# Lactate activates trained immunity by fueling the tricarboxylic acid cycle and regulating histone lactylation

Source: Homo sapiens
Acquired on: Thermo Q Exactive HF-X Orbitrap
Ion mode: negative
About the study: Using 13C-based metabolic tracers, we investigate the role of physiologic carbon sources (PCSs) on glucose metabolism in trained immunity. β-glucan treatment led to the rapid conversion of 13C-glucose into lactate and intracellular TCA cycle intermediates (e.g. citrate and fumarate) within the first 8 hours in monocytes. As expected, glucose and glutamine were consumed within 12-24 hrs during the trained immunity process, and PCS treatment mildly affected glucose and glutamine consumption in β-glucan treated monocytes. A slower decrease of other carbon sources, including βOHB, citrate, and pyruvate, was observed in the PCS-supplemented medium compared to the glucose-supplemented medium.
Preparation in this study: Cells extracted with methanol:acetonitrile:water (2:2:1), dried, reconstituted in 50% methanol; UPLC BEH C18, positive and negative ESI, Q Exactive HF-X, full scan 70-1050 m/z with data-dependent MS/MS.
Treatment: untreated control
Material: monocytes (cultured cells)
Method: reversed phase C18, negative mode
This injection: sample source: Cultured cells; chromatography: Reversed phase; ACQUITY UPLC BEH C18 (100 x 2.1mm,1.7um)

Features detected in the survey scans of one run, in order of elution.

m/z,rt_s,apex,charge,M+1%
88.041,361,5.4e4,-,-
119.947,361,3.6e4,-,-
140.987,361,1.3e4,-,-
118.041,361,9.3e3,-,-
71.014,361,8.5e3,-,-
94.981,361,3.1e4,-,-
146.939,362,9.9e4,-,-
132.982,362,4.7e3,-,-
75.009,362,1.1e5,-,-
101.025,362,3.5e4,-,-
134.048,362,2.5e4,-,-
85.030,362,6.2e3,-,-
102.957,363,6.1e4,-,-
124.041,363,4.3e4,-,-
127.015,363,3.3e4,-,-
102.949,363,2.4e4,-,-
129.976,363,4.9e4,-,-
138.988,363,4.8e4,-,-
116.072,363,3.6e4,-,-
119.035,363,3.4e4,-,-
101.025,363,3.2e4,-,-
130.051,363,2.3e4,-,-
129.020,363,1.7e4,-,-
114.056,363,1.6e4,-,-
143.035,363,1.1e4,-,-
110.025,363,8.9e3,-,-
135.032,363,5.7e3,-,-
96.960,364,3.4e4,-,-
121.030,364,2.8e4,-,-
71.014,364,1.0e4,-,-
94.981,364,3.4e4,-,-
97.012,364,5.7e3,-,-
125.025,365,8.8e3,1,9
124.041,365,4.6e4,-,-
108.997,365,3.9e4,-,-
105.020,365,1.8e4,-,-
133.015,365,6.8e3,-,-
115.004,365,6.1e3,-,-
88.041,365,5.0e4,-,-
116.072,365,3.2e4,-,-
117.020,365,2.6e4,-,-
128.878,365,6.8e3,-,-
116.072,367,3.3e4,-,-
102.949,367,2.5e4,-,-
151.027,367,1.5e4,-,-
151.062,367,6.2e3,-,-
135.032,367,5.9e3,-,-
102.957,367,6.6e4,1,2
88.041,367,5.4e4,-,-
138.988,367,4.8e4,-,-
145.051,367,1.5e4,-,-
146.962,367,1.1e4,1,8
112.052,367,1.3e5,-,-
96.970,367,2.6e4,-,-
129.020,367,1.6e4,-,-
133.015,367,6.7e3,-,-
119.035,367,2.9e4,-,-
94.981,368,3.7e4,-,-
85.030,368,6.8e3,-,-
75.009,368,1.1e5,-,-
119.035,368,3.6e4,-,-
116.072,368,3.3e4,-,-
159.067,368,4.5e3,-,-
146.966,369,9.8e4,-,-
111.020,369,5.3e4,-,-
103.921,369,4.7e3,-,-
87.009,369,2.3e4,1,5
75.009,370,1.1e5,-,-
146.939,370,9.5e4,-,-
104.954,370,2.3e4,-,-
94.981,370,3.1e4,-,-
108.997,370,4.2e4,-,-
102.949,370,2.3e4,-,-
76.970,370,1.2e4,-,-
119.035,371,3.0e4,-,-
129.020,371,1.5e4,-,-
91.004,371,5.2e3,-,-
146.966,371,1.1e5,-,-
102.957,371,6.7e4,-,-
129.976,371,5.2e4,-,-
84.991,371,2.8e4,-,-
135.032,371,6.6e3,-,-
139.113,371,6.4e3,-,-
115.004,371,6.3e3,-,-
138.988,372,4.3e4,-,-
140.986,372,1.2e4,-,-
146.939,372,9.1e4,-,-
71.014,372,8.3e3,-,-
129.020,372,1.5e4,-,-
151.062,373,6.9e3,-,-
124.041,373,4.5e4,-,-
119.035,373,3.7e4,1,6
152.036,373,2.6e4,1,7
115.004,373,6.2e3,-,-
112.052,374,1.5e5,-,-
146.966,374,1.1e5,-,-
111.020,374,5.7e4,-,-
118.041,374,9.6e3,-,-
75.009,374,1.1e5,-,-
102.957,374,6.3e4,-,-
